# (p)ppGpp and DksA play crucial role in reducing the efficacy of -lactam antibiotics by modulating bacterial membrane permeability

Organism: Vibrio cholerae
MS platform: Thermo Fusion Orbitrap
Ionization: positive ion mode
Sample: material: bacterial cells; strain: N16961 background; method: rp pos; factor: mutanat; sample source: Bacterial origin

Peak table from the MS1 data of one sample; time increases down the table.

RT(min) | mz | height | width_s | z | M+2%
8.26 | 247.0853 | 2.9e4 | 7 | - | -
8.26 | 229.0505 | 2.5e4 | 11 | - | -
8.26 | 273.0733 | 1.4e4 | 7 | - | -
8.26 | 207.0686 | 9.6e3 | 9 | - | -
8.26 | 145.1223 | 9.4e3 | 25 | - | -
8.26 | 181.0859 | 5.5e3 | 28 | - | -
8.26 | 225.1483 | 5.4e3 | 14 | - | -
8.26 | 257.2111 | 5.1e3 | 12 | - | -
8.26 | 137.0598 | 5.0e3 | 20 | - | -
8.26 | 195.1227 | 4.8e3 | 16 | - | -
8.29 | 125.0962 | 4.3e4 | 64 | - | -
8.29 | 191.1043 | 2.7e4 | 14 | - | -
8.29 | 593.3656 | 2.3e4 | 7 | - | -
8.29 | 253.2164 | 8.7e3 | 181 | - | -
8.32 | 335.1102 | 9.5e3 | 20 | - | -
8.32 | 151.0753 | 9.1e3 | 20 | - | -
8.32 | 608.8474 | 9.0e3 | 7 | - | -
8.32 | 201.1122 | 8.2e3 | 35 | - | -
8.32 | 475.2917 | 7.2e3 | 11 | - | -
8.32 | 393.2976 | 6.9e3 | 28 | - | -
8.32 | 221.1168 | 5.6e3 | 20 | - | -
8.35 | 217.1434 | 3.7e4 | 7 | - | -
8.35 | 167.1067 | 2.4e4 | 35 | - | -
8.35 | 203.1278 | 2.3e4 | 9 | - | -
8.35 | 290.2690 | 2.2e4 | 16 | - | -
8.35 | 189.1121 | 1.9e4 | 7 | - | -
8.35 | 171.1016 | 1.3e4 | 59 | - | -
8.35 | 463.1307 | 4.7e3 | 11 | - | -
8.38 | 211.1329 | 3.1e4 | 20 | - | -
8.38 | 181.0711 | 1.5e4 | 18 | - | -
8.38 | 209.1173 | 1.3e4 | 53 | - | -
8.38 | 142.0350 | 5.1e3 | 11 | - | -
8.38 | 115.1118 | 4.4e3 | 11 | - | -
8.41 | 227.1254 | 3.2e4 | 12 | - | -
8.41 | 163.0606 | 2.0e4 | 16 | - | -
8.41 | 136.0216 | 2.0e4 | 131 | - | -
8.41 | 282.2792 | 6.3e3 | 55 | - | -
8.41 | 144.9483 | 5.7e3 | 25 | - | -
8.44 | 195.0652 | 2.2e4 | 5 | - | -
8.44 | 712.0492 | 1.1e4 | 11 | - | -
8.44 | 144.9809 | 5.5e3 | 41 | - | -
8.44 | 71.0493 | 5.3e3 | 11 | - | -
8.44 | 151.1481 | 4.9e3 | 20 | - | -
8.47 | 141.0909 | 1.6e4 | 11 | - | -
8.47 | 285.1911 | 1.5e4 | 335 | - | -
8.47 | 140.0319 | 1.4e4 | 186 | - | -
8.47 | 229.1409 | 1.4e4 | 12 | - | -
8.47 | 166.0355 | 1.2e4 | 34 | - | -
8.47 | 237.1098 | 1.0e4 | 7 | - | -
8.47 | 118.0686 | 8.7e3 | 147 | - | -
8.47 | 82.9450 | 7.9e3 | 98 | - | -
8.47 | 307.1121 | 7.8e3 | 12 | - | -
8.47 | 178.9638 | 5.3e3 | 57 | - | -
8.49 | 197.1148 | 1.1e4 | 94 | - | -
8.49 | 185.0808 | 1.0e4 | 27 | - | -
8.49 | 237.1824 | 9.4e3 | 129 | - | -
8.49 | 255.1955 | 5.7e3 | 11 | - | -
8.52 | 317.1411 | 3.8e4 | 96 | - | -
8.52 | 180.0512 | 3.1e4 | 32 | - | -
8.52 | 202.0331 | 1.7e4 | 23 | - | -
8.52 | 243.0992 | 7.9e3 | 12 | - | -
8.52 | 221.1156 | 6.6e3 | 35 | - | -
8.52 | 158.0125 | 6.1e3 | 44 | - | -
8.52 | 263.1254 | 5.8e3 | 9 | - | -
8.52 | 209.0784 | 5.6e3 | 11 | - | -
8.52 | 208.1778 | 5.1e3 | 14 | - | -
8.52 | 469.0991 | 4.8e3 | 14 | - | -
8.55 | 383.2641 | 3.7e4 | 9 | - | -
8.55 | 80.9480 | 1.8e4 | 174 | - | -
8.55 | 116.0529 | 7.8e3 | 21 | - | -
8.55 | 289.1047 | 6.8e3 | 18 | - | -
8.55 | 227.1642 | 6.1e3 | 11 | - | -
8.55 | 256.0792 | 5.8e3 | 23 | - | -
8.55 | 223.0954 | 5.6e3 | 14 | - | -
8.55 | 176.9845 | 5.1e3 | 21 | - | -
8.58 | 257.0785 | 1.4e4 | 9 | - | -
8.58 | 154.9557 | 1.4e4 | 113 | - | -
8.58 | 235.0962 | 1.3e4 | 12 | - | -
8.58 | 175.9852 | 1.0e4 | 105 | - | -
8.58 | 307.1157 | 9.0e3 | 16 | - | -
8.58 | 291.1203 | 7.2e3 | 14 | - | -
8.61 | 303.1203 | 3.7e4 | 11 | - | -
8.61 | 129.0303 | 2.8e4 | 298 | - | -
8.61 | 136.9896 | 2.7e4 | 136 | - | -
8.61 | 251.1252 | 2.3e4 | 12 | - | -
8.61 | 191.1043 | 2.3e4 | 11 | - | -
8.61 | 175.0754 | 2.0e4 | 7 | - | -
8.61 | 197.0573 | 1.7e4 | 9 | - | -
8.61 | 165.0887 | 1.7e4 | 12 | - | -
8.61 | 289.2738 | 1.3e4 | 387 | - | -
8.61 | 103.9782 | 1.2e4 | 99 | - | -
8.61 | 140.9525 | 1.2e4 | 119 | - | -
8.61 | 281.1383 | 1.2e4 | 11 | - | -
8.61 | 159.9692 | 1.1e4 | 83 | - | -
8.61 | 131.9614 | 1.1e4 | 113 | - | -
8.61 | 136.1050 | 7.2e3 | 273 | - | -
8.64 | 104.9635 | 2.1e4 | 99 | - | -
8.64 | 288.2534 | 1.8e4 | 9 | - | -
8.64 | 125.9863 | 1.7e4 | 128 | - | -
8.64 | 159.9823 | 1.1e4 | 87 | - | -
8.64 | 275.0890 | 1.1e4 | 28 | - | -
8.64 | 122.9295 | 9.4e3 | 59 | - | -
8.64 | 143.9591 | 7.2e3 | 27 | - | -
8.64 | 134.0380 | 6.3e3 | 67 | - | -
8.64 | 116.1071 | 4.8e3 | 12 | - | -
8.67 | 217.1198 | 2.6e4 | 9 | - | -
8.67 | 205.9877 | 2.2e4 | 183 | - | -
8.67 | 130.9630 | 1.8e4 | 149 | - | -
8.67 | 144.1383 | 1.8e4 | 34 | - | -
8.67 | 141.0910 | 1.3e4 | 11 | - | -
8.67 | 191.9721 | 1.2e4 | 138 | - | -
8.67 | 213.1482 | 1.2e4 | 27 | - | -
8.67 | 175.1329 | 8.2e3 | 342 | - | -
8.67 | 70.9806 | 7.8e3 | 133 | - | -
8.67 | 127.9794 | 7.5e3 | 66 | - | -
8.67 | 313.1987 | 7.1e3 | 48 | - | -
8.67 | 229.1437 | 6.9e3 | 18 | - | -
8.70 | 101.0962 | 3.9e4 | 44 | - | -
8.70 | 236.1857 | 3.6e4 | 5 | - | -
8.70 | 109.0761 | 1.0e4 | 126 | - | -
8.70 | 109.0649 | 1.0e4 | 286 | - | -
8.70 | 923.2106 | 6.4e3 | 9 | - | -
8.70 | 136.0044 | 5.4e3 | 23 | - | -
8.70 | 212.0530 | 5.1e3 | 23 | - | -
8.73 | 141.9587 | 3.3e4 | 124 | - | -
8.73 | 331.2092 | 1.8e4 | 7 | - | -
8.73 | 923.4618 | 1.8e4 | 7 | - | -
8.73 | 931.7177 | 1.4e4 | 7 | - | -
8.73 | 251.1644 | 1.4e4 | 9 | - | -
8.73 | 309.2271 | 1.3e4 | 7 | - | -
8.73 | 305.2687 | 1.0e4 | 144 | - | -
8.73 | 759.1832 | 8.8e3 | 14 | - | -
8.73 | 171.1016 | 8.7e3 | 41 | - | -
8.73 | 88.9686 | 7.4e3 | 32 | - | -
8.73 | 143.9969 | 6.8e3 | 44 | - | -
8.73 | 102.0093 | 6.3e3 | 30 | - | -
8.76 | 203.1067 | 4.1e4 | 7 | - | -
8.76 | 225.1099 | 3.4e4 | 9 | - | -
8.76 | 195.0991 | 2.6e4 | 9 | - | -
8.76 | 923.7113 | 1.5e4 | 9 | - | -
8.76 | 231.1592 | 1.4e4 | 7 | - | -
8.76 | 123.0805 | 1.0e4 | 131 | - | -
8.76 | 241.2049 | 9.1e3 | 69 | - | -
8.76 | 195.1016 | 7.3e3 | 50 | - | -
8.76 | 189.0891 | 5.8e3 | 19 | - | -
8.76 | 181.0850 | 5.7e3 | 27 | - | -
8.76 | 345.1950 | 4.7e3 | 19 | - | -
8.79 | 235.1541 | 4.1e4 | 9 | - | -
8.79 | 252.1806 | 4.1e4 | 5 | - | -
8.79 | 275.1253 | 2.2e4 | 7 | - | -
8.79 | 207.1592 | 1.4e4 | 11 | - | -
8.79 | 178.9637 | 5.3e3 | 11 | - | -
8.82 | 239.1279 | 2.6e4 | 14 | - | -
8.82 | 151.0754 | 2.1e4 | 18 | - | -
8.82 | 286.1650 | 1.9e4 | 7 | - | -
8.82 | 205.1203 | 1.6e4 | 14 | - | -
8.82 | 221.1172 | 1.2e4 | 37 | - | -
8.82 | 256.1544 | 1.0e4 | 9 | - | -
8.82 | 225.1481 | 8.5e3 | 27 | - | -
8.82 | 306.2428 | 6.3e3 | 12 | - | -
8.82 | 207.1017 | 6.1e3 | 16 | - | -
8.85 | 179.1067 | 3.7e4 | 9 | - | -
8.85 | 291.1202 | 1.9e4 | 11 | - | -
8.85 | 315.1340 | 1.8e4 | 9 | - | -
8.85 | 231.0992 | 1.5e4 | 9 | - | -
8.85 | 442.3011 | 1.1e4 | 90 | - | -
8.88 | 183.0992 | 4.2e4 | 7 | - | -
8.88 | 155.1067 | 3.9e4 | 43 | - | -
8.88 | 197.1173 | 3.6e4 | 7 | - | -
8.88 | 215.1279 | 3.6e4 | 5 | - | -
8.88 | 294.1701 | 2.7e4 | 11 | - | -
8.88 | 214.0897 | 2.3e4 | 9 | - | -
8.88 | 263.1253 | 1.1e4 | 27 | - | -
8.88 | 341.2665 | 8.7e3 | 66 | - | -
8.91 | 177.0887 | 3.1e4 | 5 | - | -
8.91 | 251.1251 | 2.0e4 | 16 | - | -
8.91 | 463.2879 | 2.0e4 | 9 | - | -
8.91 | 181.1223 | 1.6e4 | 76 | - | -
8.91 | 94.0653 | 1.4e4 | 268 | - | -
8.91 | 256.0792 | 7.5e3 | 27 | - | -
8.91 | 172.9787 | 7.0e3 | 94 | - | -
8.91 | 158.0125 | 6.7e3 | 16 | - | -
8.91 | 282.2793 | 6.6e3 | 16 | - | -
8.91 | 103.0061 | 5.9e3 | 16 | - | -
8.91 | 277.0959 | 5.9e3 | 28 | - | -
8.94 | 205.1434 | 4.0e4 | 7 | - | -
8.94 | 207.0991 | 3.6e4 | 9 | - | -
8.94 | 214.1802 | 3.4e4 | 9 | - | -
8.94 | 184.0581 | 2.9e4 | 117 | - | -
8.94 | 87.0442 | 2.5e4 | 9 | - | -
8.94 | 228.2322 | 1.4e4 | 262 | - | -
8.94 | 250.2013 | 8.5e3 | 64 | - | -
8.97 | 441.1521 | 4.2e4 | 9 | - | -
8.97 | 401.1596 | 3.2e4 | 11 | - | -
8.97 | 183.1371 | 2.7e4 | 18 | - | -
8.97 | 278.2690 | 2.5e4 | 417 | - | -
8.97 | 217.1198 | 2.4e4 | 7 | - | -
8.97 | 426.2335 | 2.0e4 | 7 | - | -
8.97 | 455.1314 | 1.8e4 | 7 | - | -
8.97 | 277.1046 | 1.4e4 | 9 | - | -
